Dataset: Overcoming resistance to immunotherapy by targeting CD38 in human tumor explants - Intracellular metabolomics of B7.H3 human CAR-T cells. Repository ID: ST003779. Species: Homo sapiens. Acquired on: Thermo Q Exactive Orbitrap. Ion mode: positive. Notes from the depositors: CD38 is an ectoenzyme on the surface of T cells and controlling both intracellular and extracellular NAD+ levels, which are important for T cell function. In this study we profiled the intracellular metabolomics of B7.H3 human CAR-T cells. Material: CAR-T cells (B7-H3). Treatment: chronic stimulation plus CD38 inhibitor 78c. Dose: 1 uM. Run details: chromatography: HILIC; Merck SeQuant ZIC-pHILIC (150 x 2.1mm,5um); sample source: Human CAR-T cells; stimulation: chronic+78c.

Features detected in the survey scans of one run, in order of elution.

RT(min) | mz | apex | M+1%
3.26 | 245.114 | 6.5e5 | -
3.26 | 246.098 | 6.3e5 | -
3.28 | 188.080 | 1.8e6 | -
3.28 | 188.128 | 3.5e5 | -
3.28 | 166.091 | 3.1e5 | -
3.30 | 340.114 | 8.8e5 | 16
3.30 | 248.077 | 3.7e5 | -
3.30 | 178.072 | 2.2e5 | -
3.31 | 212.103 | 9.9e5 | -
3.31 | 257.114 | 8.3e5 | -
3.31 | 166.106 | 3.7e5 | -
3.31 | 173.056 | 2.2e5 | -
3.33 | 140.071 | 2.0e6 | 10
3.33 | 172.061 | 1.2e6 | -
3.33 | 196.108 | 8.1e5 | -
3.33 | 325.103 | 8.0e5 | -
3.33 | 289.123 | 4.5e5 | 24
3.33 | 270.155 | 3.2e5 | -
3.37 | 103.087 | 1.7e6 | -
3.37 | 244.155 | 6.0e5 | -
3.37 | 128.118 | 3.6e5 | -
3.37 | 166.092 | 2.7e5 | -
3.39 | 187.108 | 1.1e6 | -
3.39 | 255.098 | 6.2e5 | -
3.39 | 217.071 | 3.4e5 | -
3.39 | 259.093 | 3.1e5 | -
3.41 | 194.093 | 1.1e6 | -
3.41 | 301.103 | 8.3e5 | -
3.41 | 277.016 | 5.4e5 | -
3.41 | 211.140 | 2.2e5 | -
3.43 | 239.067 | 8.6e5 | 13
3.43 | 255.034 | 3.6e5 | -
3.43 | 325.129 | 3.3e5 | -
3.43 | 230.115 | 3.0e5 | -
3.43 | 261.049 | 2.9e5 | -
3.45 | 326.126 | 1.4e6 | 14
3.45 | 272.061 | 1.2e6 | -
3.45 | 204.124 | 4.9e5 | -
3.45 | 185.056 | 4.1e5 | -
3.45 | 271.064 | 3.5e5 | -
3.45 | 430.100 | 3.5e5 | -
3.45 | 210.080 | 2.7e5 | -
3.45 | 423.152 | 2.6e5 | -
3.47 | 88.076 | 1.9e6 | -
3.47 | 153.066 | 8.3e5 | -
3.47 | 142.050 | 6.2e5 | -
3.47 | 314.135 | 4.4e5 | -
3.47 | 303.071 | 2.2e5 | -
3.49 | 343.131 | 6.5e5 | -
3.49 | 245.077 | 6.4e5 | -
3.49 | 274.092 | 5.8e5 | -
3.49 | 185.084 | 3.5e5 | -
3.51 | 127.082 | 3.4e5 | -
3.51 | 342.140 | 3.3e5 | -
3.51 | 254.160 | 2.5e5 | -
3.53 | 222.098 | 2.1e6 | 9
3.53 | 103.087 | 9.4e5 | -
3.53 | 127.050 | 4.6e5 | -
3.53 | 186.090 | 3.6e5 | -
3.55 | 207.074 | 1.9e6 | -
3.57 | 205.082 | 1.0e6 | -
3.57 | 144.066 | 8.3e5 | -
3.57 | 229.119 | 5.4e5 | -
3.57 | 127.092 | 4.0e5 | -
3.57 | 310.104 | 3.2e5 | -
3.57 | 127.091 | 2.4e5 | -
3.59 | 202.071 | 1.9e6 | 8
3.59 | 184.061 | 1.1e6 | -
3.59 | 256.093 | 7.6e5 | -
3.59 | 242.114 | 5.1e5 | -
3.59 | 150.067 | 4.9e5 | -
3.59 | 200.103 | 3.9e5 | -
3.59 | 127.083 | 3.4e5 | -
3.59 | 245.027 | 2.2e5 | -
3.61 | 113.075 | 3.0e5 | -
3.61 | 206.066 | 2.3e5 | -
3.63 | 245.066 | 2.1e6 | 10
3.63 | 169.050 | 8.4e5 | -
3.63 | 103.050 | 2.1e5 | -
3.65 | 182.045 | 9.2e5 | -
3.65 | 138.019 | 4.0e5 | -
3.65 | 114.068 | 3.7e5 | -
3.65 | 128.084 | 3.3e5 | -
3.67 | 145.072 | 1.8e6 | -
3.67 | 227.055 | 5.5e5 | -
3.67 | 116.046 | 5.4e5 | -
3.67 | 233.077 | 2.2e5 | -
3.67 | 377.146 | 2.2e5 | -
3.69 | 177.066 | 8.6e5 | -
3.69 | 113.067 | 2.9e5 | -
3.69 | 73.040 | 2.6e5 | -
3.71 | 232.155 | 2.1e6 | 12
3.71 | 152.071 | 1.5e6 | -
3.72 | 118.123 | 1.0e6 | -
3.72 | 102.066 | 7.5e5 | -
3.72 | 126.103 | 7.2e5 | -
3.72 | 271.075 | 5.1e5 | -
3.72 | 117.066 | 4.9e5 | -
3.72 | 130.098 | 4.2e5 | -
3.72 | 134.060 | 2.5e5 | -
3.74 | 235.069 | 1.8e6 | 10
3.74 | 103.087 | 8.8e5 | -
3.74 | 156.077 | 8.0e5 | -
3.74 | 144.113 | 5.7e5 | -
3.76 | 99.056 | 2.0e6 | -
3.76 | 111.056 | 1.7e6 | -
3.76 | 151.098 | 1.7e6 | -
3.76 | 154.098 | 1.5e6 | -
3.76 | 179.093 | 1.3e6 | -
3.76 | 170.093 | 1.3e6 | -
3.76 | 163.098 | 1.3e6 | -
3.76 | 193.109 | 1.2e6 | -
3.76 | 165.066 | 1.2e6 | -
3.76 | 149.083 | 1.1e6 | -
3.76 | 220.120 | 1.0e6 | -
3.76 | 217.120 | 1.0e6 | -
3.76 | 175.098 | 9.8e5 | -
3.76 | 123.067 | 9.6e5 | -
3.76 | 145.097 | 9.6e5 | -
3.76 | 208.120 | 9.0e5 | -
3.76 | 202.109 | 8.9e5 | -
3.76 | 206.104 | 8.8e5 | -
3.76 | 169.109 | 8.8e5 | -
3.76 | 155.093 | 8.6e5 | -
3.76 | 209.103 | 8.1e5 | -
3.76 | 194.104 | 8.0e5 | -
3.76 | 167.093 | 7.9e5 | -
3.76 | 139.098 | 7.8e5 | -
3.76 | 168.114 | 7.6e5 | -
3.76 | 165.077 | 7.3e5 | -
3.76 | 141.077 | 7.1e5 | -
3.76 | 164.093 | 7.0e5 | -
3.76 | 181.109 | 6.8e5 | -
3.76 | 178.109 | 6.5e5 | -
3.76 | 205.109 | 6.1e5 | -
3.76 | 191.093 | 5.8e5 | -
3.76 | 259.130 | 5.7e5 | -
3.76 | 177.114 | 5.6e5 | -
3.76 | 197.104 | 5.5e5 | -
3.76 | 216.125 | 5.3e5 | -
3.76 | 189.114 | 5.2e5 | -
3.76 | 246.135 | 5.1e5 | -
3.76 | 211.119 | 4.5e5 | -
3.76 | 223.119 | 4.5e5 | -
3.76 | 233.115 | 4.3e5 | -
3.76 | 183.088 | 4.1e5 | -
3.76 | 219.099 | 4.1e5 | -
3.76 | 183.125 | 3.9e5 | -
3.76 | 244.120 | 3.8e5 | -
3.76 | 192.125 | 3.8e5 | -
3.76 | 247.130 | 3.8e5 | -
3.76 | 116.082 | 3.7e5 | -
3.76 | 231.136 | 3.5e5 | -
3.76 | 236.115 | 3.4e5 | -
3.76 | 250.130 | 3.3e5 | -
3.76 | 142.061 | 3.3e5 | -
3.76 | 84.056 | 3.2e5 | -
3.76 | 124.040 | 3.1e5 | -
3.76 | 158.093 | 3.0e5 | -
3.76 | 238.130 | 3.0e5 | -
3.76 | 126.075 | 2.6e5 | -
3.76 | 176.082 | 2.5e5 | -
3.76 | 260.113 | 2.5e5 | -
3.76 | 221.104 | 2.5e5 | -
3.76 | 198.088 | 2.4e5 | -
3.76 | 248.114 | 2.4e5 | -
3.76 | 225.135 | 2.3e5 | -
3.76 | 203.093 | 2.3e5 | -
3.76 | 217.109 | 2.2e5 | -
3.76 | 226.130 | 2.2e5 | -
3.78 | 168.066 | 1.4e6 | 11
3.78 | 232.120 | 5.8e5 | -
3.78 | 285.108 | 3.7e5 | -
3.78 | 287.124 | 2.8e5 | -
3.78 | 124.051 | 2.2e5 | -
3.80 | 196.064 | 1.0e6 | -
3.80 | 113.024 | 2.7e5 | -
3.80 | 235.008 | 2.4e5 | -
3.84 | 151.080 | 4.7e5 | -
3.84 | 359.109 | 2.2e5 | -
3.86 | 155.045 | 9.7e5 | -
3.86 | 197.056 | 6.2e5 | -
3.86 | 75.056 | 4.9e5 | -
3.86 | 72.044 | 3.1e5 | -
3.88 | 85.076 | 2.0e6 | -
3.88 | 125.091 | 6.5e5 | -
3.88 | 103.087 | 6.2e5 | -
3.88 | 237.049 | 4.5e5 | -
3.88 | 318.099 | 3.9e5 | -
3.90 | 244.129 | 7.6e5 | -
3.92 | 180.078 | 1.8e6 | -
3.94 | 73.076 | 1.7e6 | -
3.94 | 343.064 | 9.2e5 | 15
3.94 | 187.108 | 4.4e5 | -
3.96 | 310.114 | 1.6e6 | 11
3.96 | 127.051 | 1.2e6 | -
3.96 | 343.114 | 1.1e6 | -
3.96 | 197.065 | 6.1e5 | -
3.96 | 180.075 | 5.8e5 | -
3.96 | 180.154 | 4.9e5 | -
